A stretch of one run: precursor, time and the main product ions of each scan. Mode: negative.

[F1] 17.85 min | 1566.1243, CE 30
intense (> 33 %):
72.307, 78.874, 147.350, 160.802, 191.662, 238.501, 281.739, 327.232, 340.400, 355.387, 410.052, 441.374, 497.013, 524.491, 772.529, 775.380, 968.349, 1178.754

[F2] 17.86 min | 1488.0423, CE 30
moderate (8–33 %):
63.908, 78.959, 140.012, 307.060, 322.332, 405.496, 464.497, 545.560, 784.988, 833.174, 915.777, 1377.370
intense (> 33 %):
279.233, 327.232, 526.707, 845.624, 1009.122

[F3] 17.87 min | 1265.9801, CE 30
intense (> 33 %):
72.879, 202.016, 530.439, 613.311, 654.081, 1251.848

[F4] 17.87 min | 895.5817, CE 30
faint (≤ 8 %):
124.935, 275.776, 725.604
intense (> 33 %):
61.988

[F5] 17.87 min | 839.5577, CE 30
faint (≤ 8 %):
59.013, 152.995, 168.043, 283.265, 284.267, 285.260, 286.262, 377.247, 492.344
moderate (8–33 %):
78.959, 304.236, 466.329, 467.335, 778.575
intense (> 33 %):
303.233, 329.249, 330.252, 779.579

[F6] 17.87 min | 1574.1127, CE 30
faint (≤ 8 %):
50.062, 53.515, 76.544, 77.523, 77.898, 89.033, 152.993, 159.897, 238.155, 252.760, 371.315, 717.243
moderate (8–33 %):
740.515, 923.655, 1253.513, 1523.836
intense (> 33 %):
279.233, 281.249

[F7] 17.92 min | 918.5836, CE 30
faint (≤ 8 %):
68.879, 74.915
moderate (8–33 %):
152.996, 154.844, 248.215, 344.790, 609.425, 784.469
intense (> 33 %):
283.265

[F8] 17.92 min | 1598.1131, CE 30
faint (≤ 8 %):
73.787, 75.974, 140.012, 191.830, 249.328, 283.266, 304.363, 363.870
moderate (8–33 %):
78.959, 91.808, 281.248, 285.258, 301.216, 303.233, 475.550
intense (> 33 %):
255.233, 329.248, 764.523

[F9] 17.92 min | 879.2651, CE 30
faint (≤ 8 %):
59.013, 78.959, 152.995, 224.069, 284.241, 284.249, 509.342
moderate (8–33 %):
168.043, 229.197, 284.271, 328.236, 508.341, 818.570, 819.575
intense (> 33 %):
283.266, 327.233

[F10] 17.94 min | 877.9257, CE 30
faint (≤ 8 %):
59.013, 121.081, 168.043, 224.068, 241.186, 517.394, 524.488, 853.828
moderate (8–33 %):
229.196, 283.242, 508.337
intense (> 33 %):
283.267, 327.233, 818.568

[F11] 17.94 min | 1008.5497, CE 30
faint (≤ 8 %):
169.153, 272.730, 443.244, 516.882
intense (> 33 %):
146.961, 174.956

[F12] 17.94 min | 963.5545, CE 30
intense (> 33 %):
61.988, 62.048, 66.891, 128.035, 128.960, 155.164, 218.232, 319.795, 583.941, 674.721, 692.056, 845.113, 910.596

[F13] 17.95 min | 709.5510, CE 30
faint (≤ 8 %):
140.012, 241.241
moderate (8–33 %):
709.551
intense (> 33 %):
241.217, 288.293

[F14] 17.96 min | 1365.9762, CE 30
intense (> 33 %):
91.014, 175.052, 220.854, 292.018, 302.923, 386.857, 671.032, 740.389

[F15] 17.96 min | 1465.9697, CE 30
intense (> 33 %):
94.128, 299.955, 345.021, 1045.974, 1050.890, 1250.797

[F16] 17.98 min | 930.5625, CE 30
faint (≤ 8 %):
79.883, 90.126
moderate (8–33 %):
78.959, 96.960, 399.709, 899.926
intense (> 33 %):
96.969

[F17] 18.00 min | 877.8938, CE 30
faint (≤ 8 %):
156.864, 168.043, 224.069, 228.987, 712.503
moderate (8–33 %):
283.243, 508.340
intense (> 33 %):
283.267, 327.233, 818.572

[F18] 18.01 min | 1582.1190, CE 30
moderate (8–33 %):
59.013, 78.959, 91.805, 93.695, 109.057, 151.470, 161.785, 172.659, 173.219, 258.693, 423.419, 497.983
intense (> 33 %):
91.810, 283.243, 327.232, 438.299, 748.522, 749.528

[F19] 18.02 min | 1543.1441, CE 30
faint (≤ 8 %):
60.544, 65.836, 236.361, 287.285, 291.795, 300.092, 334.974, 379.627, 459.172, 522.206, 641.718, 710.576, 908.413, 1078.075
moderate (8–33 %):
91.809, 709.551
intense (> 33 %):
241.217, 288.293

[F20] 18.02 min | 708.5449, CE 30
faint (≤ 8 %):
140.012, 196.038, 438.261, 708.539
intense (> 33 %):
241.217, 287.287, 288.293

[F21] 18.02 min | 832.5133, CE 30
moderate (8–33 %):
183.858, 251.300, 281.249, 285.257, 529.538, 579.102, 688.424
intense (> 33 %):
255.233, 329.249, 764.525

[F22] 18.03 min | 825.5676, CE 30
faint (≤ 8 %):
55.032, 152.994, 240.198, 248.887, 626.317, 652.548
moderate (8–33 %):
408.216, 765.506
intense (> 33 %):
283.265, 303.233

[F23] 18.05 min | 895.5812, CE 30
intense (> 33 %):
61.988

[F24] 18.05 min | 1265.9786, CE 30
intense (> 33 %):
86.055, 467.486, 723.028, 731.589

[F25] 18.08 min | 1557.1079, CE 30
faint (≤ 8 %):
78.959, 103.109, 131.985, 140.841, 265.218, 314.260, 451.088, 723.508
moderate (8–33 %):
91.807, 140.012, 304.238, 329.249, 436.284, 545.868, 722.508, 1063.660, 1198.427
intense (> 33 %):
303.232

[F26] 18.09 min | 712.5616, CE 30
faint (≤ 8 %):
75.008
moderate (8–33 %):
136.016, 192.102, 241.217, 242.221, 243.223, 632.038, 708.921, 712.560
intense (> 33 %):
288.291, 289.296, 290.299

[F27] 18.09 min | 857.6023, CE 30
intense (> 33 %):
78.959, 97.040, 124.923, 255.233, 259.325, 273.062, 281.249, 329.247

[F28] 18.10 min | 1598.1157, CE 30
moderate (8–33 %):
57.888, 59.203, 69.835, 71.818, 105.314, 120.740, 139.112, 214.210, 330.250, 638.152, 764.514, 765.524, 793.809, 859.175
intense (> 33 %):
91.806, 255.232, 329.247

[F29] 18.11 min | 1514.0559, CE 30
moderate (8–33 %):
70.878, 104.002, 127.209, 141.298, 204.518, 279.674, 285.641, 350.870, 400.246, 445.332, 530.313, 625.103, 790.532, 833.970
intense (> 33 %):
281.249, 303.233, 329.248, 722.512

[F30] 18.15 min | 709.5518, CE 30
faint (≤ 8 %):
140.012, 438.261
moderate (8–33 %):
241.217, 709.551
intense (> 33 %):
288.292

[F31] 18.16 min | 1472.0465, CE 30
faint (≤ 8 %):
140.012, 146.936, 259.243, 263.805, 281.169, 304.237, 327.226, 418.273, 584.122, 692.312, 1141.816, 1190.138
moderate (8–33 %):
78.959, 329.248, 436.282, 722.515, 748.524
intense (> 33 %):
303.233

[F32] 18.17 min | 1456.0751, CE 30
faint (≤ 8 %):
78.959, 101.866, 107.970, 162.190, 196.038, 231.025, 259.243, 328.268, 437.285
moderate (8–33 %):
304.236, 418.271, 436.282, 722.512, 723.515
intense (> 33 %):
303.233

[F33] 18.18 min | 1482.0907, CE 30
faint (≤ 8 %):
78.959, 140.012, 196.038, 239.096, 330.252, 403.113, 409.992, 504.951, 725.756, 748.520, 749.523
moderate (8–33 %):
259.242, 304.236, 329.249, 436.282, 722.510, 723.513
intense (> 33 %):
303.233

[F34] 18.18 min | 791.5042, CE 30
faint (≤ 8 %):
231.211, 281.280, 283.266, 478.291, 479.295, 723.512
moderate (8–33 %):
59.014, 78.959, 140.012, 196.038, 285.258, 286.262, 303.233, 304.238
intense (> 33 %):
281.249, 282.252, 329.249, 330.252

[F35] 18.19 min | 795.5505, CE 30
faint (≤ 8 %):
78.959, 227.122, 256.236, 266.015, 363.233, 493.547, 632.567, 745.553
moderate (8–33 %):
282.252
intense (> 33 %):
61.988, 255.233, 281.249

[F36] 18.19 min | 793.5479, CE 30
moderate (8–33 %):
87.867, 140.011, 255.234, 286.258, 329.248, 331.255, 359.922, 744.540, 793.555
intense (> 33 %):
281.247, 282.252, 330.252

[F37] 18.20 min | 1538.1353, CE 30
faint (≤ 8 %):
91.809, 256.238, 925.173, 1229.921
moderate (8–33 %):
718.537, 744.557
intense (> 33 %):
255.233, 281.248

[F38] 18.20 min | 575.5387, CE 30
faint (≤ 8 %):
206.861, 241.218, 282.244, 336.113, 481.512, 497.503
moderate (8–33 %):
223.207, 240.233, 244.266, 270.283, 499.520
intense (> 33 %):
266.249, 529.533

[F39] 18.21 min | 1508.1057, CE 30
faint (≤ 8 %):
84.198, 91.710, 130.078, 140.011, 146.414, 178.027, 196.038, 462.301, 547.208, 749.726, 822.583, 1412.789
moderate (8–33 %):
78.959, 91.807, 436.279
intense (> 33 %):
303.232, 329.249, 748.522

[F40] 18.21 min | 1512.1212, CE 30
faint (≤ 8 %):
82.362, 146.173, 186.201, 364.767, 923.731, 1273.137
moderate (8–33 %):
91.807, 256.236, 718.540, 719.539
intense (> 33 %):
255.233

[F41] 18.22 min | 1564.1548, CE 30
faint (≤ 8 %):
81.284, 85.986, 224.069, 283.023, 311.624, 392.135, 480.302, 762.962, 1287.018, 1474.735
moderate (8–33 %):
256.235, 282.252, 744.557, 745.563
intense (> 33 %):
255.233, 281.249

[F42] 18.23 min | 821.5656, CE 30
faint (≤ 8 %):
146.891, 203.212, 533.919
moderate (8–33 %):
281.249
intense (> 33 %):
61.988

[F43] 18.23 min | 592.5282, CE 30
intense (> 33 %):
61.988

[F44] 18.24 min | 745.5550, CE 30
faint (≤ 8 %):
141.023, 196.038, 208.103, 229.194, 266.867, 745.553
moderate (8–33 %):
78.959, 140.012, 256.237, 436.282
intense (> 33 %):
255.234, 281.249, 282.252, 283.242, 327.233

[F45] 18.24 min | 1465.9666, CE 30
intense (> 33 %):
59.327, 66.346, 74.235, 80.016, 115.757, 152.259, 177.756, 192.807

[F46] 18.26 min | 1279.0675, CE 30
moderate (8–33 %):
87.009, 303.886, 304.237, 330.252, 427.386, 436.281, 462.297, 586.757, 638.909, 675.519, 907.683, 1003.242, 1259.182, 1261.990
intense (> 33 %):
303.233, 329.249, 748.530, 749.528

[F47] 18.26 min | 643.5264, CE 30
intense (> 33 %):
68.996, 112.986

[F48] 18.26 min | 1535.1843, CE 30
faint (≤ 8 %):
59.827, 79.513, 82.059, 119.929, 136.833, 255.232, 715.460, 716.569, 718.099, 744.546, 905.007, 949.924
moderate (8–33 %):
91.808, 281.248, 329.251
intense (> 33 %):
78.959, 168.043, 715.576

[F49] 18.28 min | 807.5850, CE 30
faint (≤ 8 %):
78.959, 168.044, 224.069, 258.242, 481.314, 482.316, 745.546
moderate (8–33 %):
257.239, 284.258, 746.562
intense (> 33 %):
255.233, 256.236, 281.249, 282.252, 283.255, 747.564

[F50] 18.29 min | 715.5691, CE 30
faint (≤ 8 %):
134.120, 374.339, 411.298, 426.236, 448.968
moderate (8–33 %):
255.234, 280.237
intense (> 33 %):
78.959, 168.043, 279.232, 715.577

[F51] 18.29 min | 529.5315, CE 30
faint (≤ 8 %):
72.097, 77.017, 175.028, 191.882, 239.239, 241.217, 273.293, 497.504, 504.131
moderate (8–33 %):
223.207, 240.234, 270.282, 282.245, 481.511, 499.524
intense (> 33 %):
244.265, 266.249, 529.532

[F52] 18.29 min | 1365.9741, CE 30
intense (> 33 %):
63.931, 139.893, 393.803, 709.719, 768.285, 893.385, 966.778

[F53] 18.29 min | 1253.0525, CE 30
faint (≤ 8 %):
50.048, 51.924, 59.013, 64.079, 90.979, 179.796, 235.223, 259.243, 328.951, 406.665, 418.268, 838.626
moderate (8–33 %):
436.282
intense (> 33 %):
303.233, 722.515

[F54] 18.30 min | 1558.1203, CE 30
faint (≤ 8 %):
65.654, 78.959, 112.474, 131.350, 131.393, 135.625, 140.011, 147.635, 215.303, 330.252, 436.280, 587.629, 604.045, 998.253
moderate (8–33 %):
91.809
intense (> 33 %):
303.233, 329.249, 748.523

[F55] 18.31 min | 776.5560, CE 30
faint (≤ 8 %):
169.047, 330.252
moderate (8–33 %):
715.576
intense (> 33 %):
78.959, 168.043, 716.579

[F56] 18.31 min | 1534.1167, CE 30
moderate (8–33 %):
78.959, 91.016, 91.811, 117.212, 129.243, 143.824, 196.040, 281.250, 285.258, 304.236, 736.618, 873.678, 917.281
intense (> 33 %):
91.805, 168.043, 303.232, 329.249, 715.574

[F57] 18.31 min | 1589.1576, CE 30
faint (≤ 8 %):
78.959, 91.804, 159.933, 267.424, 304.236, 716.570, 718.538, 719.543, 1302.773
moderate (8–33 %):
91.810, 168.043, 256.237, 281.249, 794.570, 795.569
intense (> 33 %):
255.233, 283.264, 303.233

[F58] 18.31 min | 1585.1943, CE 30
faint (≤ 8 %):
77.677, 79.512, 86.142, 91.805, 91.810, 134.460, 299.497, 303.234, 329.248, 330.251, 409.614, 427.380, 703.752, 715.456
intense (> 33 %):
78.959, 168.043, 715.574, 716.579

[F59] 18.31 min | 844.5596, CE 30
faint (≤ 8 %):
78.959, 168.042, 224.069, 390.336, 508.338
moderate (8–33 %):
112.986, 259.243, 794.572
intense (> 33 %):
283.264, 303.233

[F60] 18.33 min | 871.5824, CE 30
faint (≤ 8 %):
283.263, 326.165, 560.078, 630.345, 677.486
moderate (8–33 %):
112.986
intense (> 33 %):
61.988

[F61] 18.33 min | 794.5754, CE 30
faint (≤ 8 %):
78.959, 168.043, 224.070, 259.243, 794.566
moderate (8–33 %):
283.264, 303.233, 744.555
intense (> 33 %):
255.233, 281.248

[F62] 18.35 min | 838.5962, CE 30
faint (≤ 8 %):
96.970, 284.267, 285.259, 466.330, 467.254, 778.581
moderate (8–33 %):
78.959, 329.249, 331.264, 419.257, 437.267, 751.529
intense (> 33 %):
152.996, 283.264

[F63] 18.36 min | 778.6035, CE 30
faint (≤ 8 %):
78.959, 168.043, 256.235, 480.307
moderate (8–33 %):
718.538
intense (> 33 %):
255.233

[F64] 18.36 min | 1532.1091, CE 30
faint (≤ 8 %):
64.003
moderate (8–33 %):
60.374, 81.598, 91.214, 91.807, 92.800, 101.196, 125.790, 141.726, 162.978, 170.237, 242.819, 259.243, 314.255, 722.508, 842.536, 1146.417
intense (> 33 %):
303.233

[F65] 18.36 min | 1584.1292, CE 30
faint (≤ 8 %):
222.810
moderate (8–33 %):
88.359, 91.806, 91.811, 112.843, 140.011, 278.064, 322.382, 403.657, 462.303, 778.693, 1036.509, 1557.891
intense (> 33 %):
78.959, 168.043, 329.248, 715.577, 774.537

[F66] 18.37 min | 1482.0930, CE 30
moderate (8–33 %):
102.118, 456.157
intense (> 33 %):
303.232, 385.441, 722.521, 1111.906

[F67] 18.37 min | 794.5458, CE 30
faint (≤ 8 %):
59.013, 78.959, 224.069, 259.243, 281.280, 480.310, 508.337
moderate (8–33 %):
168.043, 744.555
intense (> 33 %):
255.233, 281.249, 283.264, 303.233

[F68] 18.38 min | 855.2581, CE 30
faint (≤ 8 %):
59.013, 78.959, 168.043, 205.196, 224.069, 259.242, 508.340
moderate (8–33 %):
284.267, 304.236, 794.573, 795.572
intense (> 33 %):
283.264, 303.233

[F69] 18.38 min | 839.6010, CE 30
faint (≤ 8 %):
96.970, 438.269, 466.327, 467.334, 746.746, 789.793
moderate (8–33 %):
78.959, 329.249, 330.252, 331.264, 332.266, 419.256, 420.260, 752.531, 779.584
intense (> 33 %):
152.996, 283.264, 284.268

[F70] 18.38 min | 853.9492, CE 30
faint (≤ 8 %):
59.013, 78.959, 224.069, 508.340
moderate (8–33 %):
168.043, 259.244
intense (> 33 %):
283.264, 303.233, 794.571

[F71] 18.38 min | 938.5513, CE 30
moderate (8–33 %):
222.179, 238.913, 254.755, 283.264, 303.234, 309.682, 412.172
intense (> 33 %):
128.035, 128.959

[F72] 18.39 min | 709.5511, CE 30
faint (≤ 8 %):
86.079, 160.934, 207.976, 285.885, 287.947, 464.221, 709.549
intense (> 33 %):
241.218, 288.292

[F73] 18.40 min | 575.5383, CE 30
faint (≤ 8 %):
52.021, 55.987, 68.099, 100.068, 139.884, 190.168, 241.218, 248.985, 282.243, 481.513, 497.508, 499.526
moderate (8–33 %):
223.207, 240.234, 244.266, 270.283
intense (> 33 %):
266.249, 529.533

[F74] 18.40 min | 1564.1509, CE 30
faint (≤ 8 %):
255.259, 516.109, 1556.445
moderate (8–33 %):
91.807, 744.553
intense (> 33 %):
255.233, 281.249

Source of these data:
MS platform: Thermo Q Exactive Orbitrap
Method: negative mode
Run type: pooled QC
Sample: sample source: Heart; treatment: High Fat Diet; chromatography: Reversed phase; Imtakt Cadenza CD-C18 (150 x 2.1mm, 3um); genotype: WT
Project: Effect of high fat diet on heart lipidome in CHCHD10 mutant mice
